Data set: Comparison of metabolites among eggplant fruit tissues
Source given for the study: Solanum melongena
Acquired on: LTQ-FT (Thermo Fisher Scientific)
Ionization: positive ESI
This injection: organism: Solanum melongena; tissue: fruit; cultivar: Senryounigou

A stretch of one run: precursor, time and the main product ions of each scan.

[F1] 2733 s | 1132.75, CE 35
strong (>30%): 1101.52
weak (<5%): 665.44 1043.41

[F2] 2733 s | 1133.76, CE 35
strong (>30%): 1101.50 1102.54
weak (<5%): 665.23 666.55 1043.49

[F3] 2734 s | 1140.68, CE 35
strong (>30%): 1081.61 1082.68 1121.67
medium (5-30%): 1010.73 1083.69 1084.83 1122.71 1123.81
weak (<5%): 1011.58 1053.65 1055.78 1124.80

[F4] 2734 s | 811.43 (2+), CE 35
strong (>30%): 680.12 736.63
medium (5-30%): 666.03 680.98 722.67 737.58 788.08 793.75 994.56 1065.51 1164.67 1165.67 1221.60 1222.71

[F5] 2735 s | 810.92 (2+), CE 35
strong (>30%): 680.13 736.67
medium (5-30%): 665.86 666.65 681.11 722.75 737.60 788.68 793.06 1065.56 1164.57 1165.56 1221.64 1222.63

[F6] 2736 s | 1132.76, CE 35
strong (>30%): 1101.44
weak (<5%): 665.53 1043.45

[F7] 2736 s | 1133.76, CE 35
strong (>30%): 1101.49 1102.57
weak (<5%): 1043.59 1044.46

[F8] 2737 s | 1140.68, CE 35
strong (>30%): 1081.68 1082.71 1121.69
medium (5-30%): 1083.67 1122.73 1123.75
weak (<5%): 1010.62 1011.74 1053.71 1084.70 1111.78 1124.63

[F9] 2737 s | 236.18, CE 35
strong (>30%): 86.10
medium (5-30%): 87.12

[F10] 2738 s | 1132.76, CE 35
strong (>30%): 1101.45
weak (<5%): 665.37 892.41 1043.59 1102.36

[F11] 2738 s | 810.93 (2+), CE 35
strong (>30%): 680.10 736.66
medium (5-30%): 666.13 681.14 722.58 727.75 737.61 788.10 793.20 1065.57 1164.59 1165.61 1221.60 1222.58

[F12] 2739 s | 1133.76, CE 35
strong (>30%): 1101.51 1102.60
weak (<5%): 665.36 1043.47 1044.57

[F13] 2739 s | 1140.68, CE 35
strong (>30%): 1081.67 1082.69 1121.66
medium (5-30%): 1083.73 1122.75 1123.73
weak (<5%): 1010.39 1011.15 1012.66 1053.78 1084.81

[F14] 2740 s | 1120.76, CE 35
strong (>30%): 666.50 1044.53 1102.50
medium (5-30%): 598.55 648.47 665.58 879.38 892.61 893.35 1084.86 1087.70 1093.81 1101.31 1103.45

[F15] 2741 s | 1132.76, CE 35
strong (>30%): 1101.49
weak (<5%): 665.44 1043.48 1102.55

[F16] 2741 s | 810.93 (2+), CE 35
strong (>30%): 680.12 736.67
medium (5-30%): 665.96 666.83 681.06 722.73 737.77 788.16 793.15 994.52 1065.63 1164.62 1165.67 1221.61

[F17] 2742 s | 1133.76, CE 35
strong (>30%): 1101.50 1102.53
weak (<5%): 892.41 1043.54 1044.62

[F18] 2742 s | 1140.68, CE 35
strong (>30%): 1081.65 1082.65 1121.65
medium (5-30%): 1083.62 1084.61 1122.68 1123.74
weak (<5%): 879.68 1010.80 1011.62 1053.77 1111.88 1112.91 1124.67

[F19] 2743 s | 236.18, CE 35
strong (>30%): 86.06
weak (<5%): 87.03

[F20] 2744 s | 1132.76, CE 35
strong (>30%): 1101.48
weak (<5%): 665.37 1043.49 1102.33

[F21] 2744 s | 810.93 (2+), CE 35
strong (>30%): 680.07 736.63
medium (5-30%): 665.89 666.66 681.06 723.10 737.67 787.92 788.73 793.60 1065.58 1164.61 1165.57 1221.68

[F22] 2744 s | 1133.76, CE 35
strong (>30%): 1101.48 1102.62
weak (<5%): 1043.54 1044.55

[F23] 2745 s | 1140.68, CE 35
strong (>30%): 1081.66 1082.72 1121.75
medium (5-30%): 1083.74 1084.68 1122.73 1123.71
weak (<5%): 914.63 1010.70 1011.64 1053.71 1112.74

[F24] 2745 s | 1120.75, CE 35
strong (>30%): 666.53 1044.43 1084.73 1102.46
medium (5-30%): 570.44 665.51 860.64 892.59 893.51 894.37 1085.65 1088.62 1094.83 1101.59

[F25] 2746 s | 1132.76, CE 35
strong (>30%): 1101.50
weak (<5%): 665.40 1043.36 1102.44

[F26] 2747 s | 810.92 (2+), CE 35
strong (>30%): 679.82 736.62
medium (5-30%): 666.05 680.42 681.02 722.74 737.53 738.18 788.17 793.25 1065.41 1164.57 1165.57 1221.59

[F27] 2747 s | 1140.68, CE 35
strong (>30%): 1081.70 1082.67 1121.71
medium (5-30%): 1010.65 1083.68 1084.72 1122.70 1123.63
weak (<5%): 914.70 1011.76 1054.78 1111.72 1121.09 1124.87

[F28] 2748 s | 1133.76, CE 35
strong (>30%): 1101.49 1102.50
weak (<5%): 665.24 1043.43

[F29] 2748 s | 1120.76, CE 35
strong (>30%): 665.40 1044.49 1101.46 1102.53
medium (5-30%): 570.86 666.40 893.34 894.61 1043.32 1084.07 1084.74 1085.77 1087.91 1103.56

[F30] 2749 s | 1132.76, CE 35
strong (>30%): 1101.45
weak (<5%): 665.29 1043.46
